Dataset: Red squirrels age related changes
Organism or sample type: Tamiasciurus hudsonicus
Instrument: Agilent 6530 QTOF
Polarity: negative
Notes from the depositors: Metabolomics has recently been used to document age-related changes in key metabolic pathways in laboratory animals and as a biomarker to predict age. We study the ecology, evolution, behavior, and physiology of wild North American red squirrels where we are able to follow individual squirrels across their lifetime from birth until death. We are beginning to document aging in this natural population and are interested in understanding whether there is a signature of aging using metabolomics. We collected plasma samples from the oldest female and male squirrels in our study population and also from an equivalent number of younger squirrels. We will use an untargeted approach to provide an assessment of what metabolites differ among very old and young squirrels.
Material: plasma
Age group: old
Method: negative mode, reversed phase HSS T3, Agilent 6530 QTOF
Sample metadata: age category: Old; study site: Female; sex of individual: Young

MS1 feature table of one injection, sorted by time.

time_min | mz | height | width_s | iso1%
16.59 | 640.276 | 1.4e3 | 5 | 29
16.59 | 514.285 | 1.3e3 | 10 | 53
16.60 | 530.278 | 1.8e3 | 10 | 39
16.61 | 146.937 | 1.3e3 | 50 | -
16.62 | 427.197 | 2.6e3 | 4 | 29
16.64 | 957.969 | 2.6e3 | 3 | -
16.64 | 982.990 | 1.7e3 | 16 | -
16.64 | 956.976 | 1.5e3 | 7 | -
16.64 | 481.244 | 1.4e3 | 5 | 31
16.65 | 510.258 | 1.2e3 | 2 | -
16.68 | 511.255 | 7.0e3 | 5 | 30
16.69 | 512.256 | 2.1e3 | 4 | -
16.69 | 513.270 | 1.2e3 | 8 | -
16.70 | 321.168 | 3.5e3 | 5 | 20
16.70 | 213.149 | 2.0e3 | 5 | -
16.70 | 277.108 | 1.3e3 | 5 | -
16.70 | 429.211 | 1.2e3 | 5 | 22
16.70 | 207.934 | 1.2e3 | 5 | -
16.73 | 230.146 | 1.8e3 | 5 | -
16.74 | 383.136 | 2.1e3 | 6 | 25
16.74 | 251.126 | 1.6e3 | 5 | -
16.74 | 195.139 | 1.5e3 | 5 | -
16.74 | 261.110 | 1.4e3 | 6 | -
16.79 | 207.931 | 1.2e3 | 26 | -
16.80 | 405.213 | 2.6e3 | 5 | -
16.83 | 345.228 | 4.9e3 | 4 | 24
16.83 | 134.864 | 1.8e3 | 170 | -
16.83 | 705.346 | 1.6e3 | 4 | 56
16.83 | 279.867 | 1.3e3 | 77 | -
16.84 | 511.266 | 1.6e3 | 6 | 31
16.84 | 134.892 | 1.3e3 | 7 | -
16.85 | 349.201 | 1.4e3 | 5 | -
16.86 | 667.333 | 2.4e3 | 8 | -
16.88 | 255.160 | 5.9e3 | 6 | 19
16.88 | 259.816 | 1.3e3 | 61 | -
16.89 | 493.244 | 3.4e3 | 5 | 35
16.90 | 431.224 | 1.5e3 | 4 | -
16.91 | 207.930 | 1.3e3 | 9 | -
16.91 | 669.345 | 1.3e3 | 12 | 41
16.93 | 653.354 | 6.8e3 | 5 | 38
16.94 | 514.283 | 1.6e3 | 7 | 45
16.95 | 329.233 | 6.9e3 | 6 | 28
16.96 | 333.207 | 1.9e3 | 9 | -
16.99 | 667.334 | 3.0e3 | 9 | 38
17.00 | 415.199 | 1.8e3 | 5 | 25
17.00 | 248.961 | 1.5e3 | 126 | -
17.02 | 327.218 | 1.4e3 | 10 | 30
17.04 | 277.108 | 4.0e3 | 5 | -
17.04 | 511.261 | 1.9e3 | 10 | 41
17.04 | 329.176 | 2.0e3 | 3 | -
17.04 | 231.160 | 1.6e3 | 5 | -
17.05 | 493.243 | 3.0e3 | 6 | 30
17.05 | 233.862 | 1.3e3 | 37 | -
17.06 | 530.280 | 2.4e3 | 10 | 48
17.07 | 637.358 | 5.7e3 | 5 | 38
17.07 | 335.222 | 2.7e3 | 5 | 23
17.07 | 221.843 | 1.4e3 | 66 | -
17.08 | 267.847 | 1.3e3 | 42 | -
17.09 | 431.224 | 2.0e3 | 4 | 22
17.09 | 770.342 | 1.3e3 | 6 | 44
17.11 | 495.260 | 2.0e3 | 7 | -
17.11 | 353.195 | 1.2e3 | 6 | -
17.12 | 239.128 | 2.8e3 | 5 | -
17.13 | 185.118 | 5.5e3 | 9 | 13
17.14 | 339.218 | 1.8e3 | 6 | 23
17.17 | 333.207 | 4.5e3 | 5 | 18
17.17 | 669.313 | 1.3e3 | 3 | -
17.19 | 221.946 | 2.8e3 | 339 | -
17.21 | 331.247 | 2.7e3 | 6 | 27
17.21 | 357.149 | 1.4e3 | 12 | 39
17.21 | 246.076 | 1.2e3 | 10 | -
17.22 | 359.171 | 6.0e3 | 10 | 23
17.23 | 509.274 | 5.5e3 | 29 | 34
17.23 | 215.165 | 3.1e3 | 4 | -
17.23 | 421.155 | 1.2e3 | 6 | -
17.24 | 215.164 | 3.1e3 | 5 | -
17.24 | 426.067 | 2.6e3 | 4 | -
17.24 | 391.174 | 1.6e3 | 6 | -
17.24 | 428.065 | 1.6e3 | 4 | -
17.26 | 514.283 | 4.3e3 | 9 | 36
17.28 | 512.269 | 3.3e3 | 10 | -
17.29 | 331.190 | 1.4e3 | 7 | -
17.29 | 571.258 | 5.1e3 | 12 | 39
17.30 | 651.339 | 6.8e3 | 5 | 39
17.30 | 358.151 | 1.2e3 | 3 | -
17.31 | 513.272 | 2.2e3 | 9 | -
17.31 | 653.351 | 2.1e3 | 7 | 37
17.31 | 327.218 | 1.2e3 | 6 | -
17.33 | 477.249 | 1.7e3 | 4 | 29
17.33 | 327.214 | 1.2e3 | 10 | -
17.34 | 477.251 | 1.8e3 | 5 | 27
17.34 | 213.149 | 5.6e3 | 5 | 17
17.34 | 347.187 | 2.4e3 | 6 | 22
17.36 | 269.839 | 1.8e3 | 84 | -
17.36 | 255.079 | 1.6e3 | 5 | -
17.39 | 242.950 | 1.6e3 | 8 | -
17.40 | 219.847 | 2.0e3 | 43 | -
17.41 | 175.022 | 1.8e3 | 22 | -
17.41 | 207.932 | 1.2e3 | 6 | -
17.42 | 417.212 | 2.0e3 | 11 | -
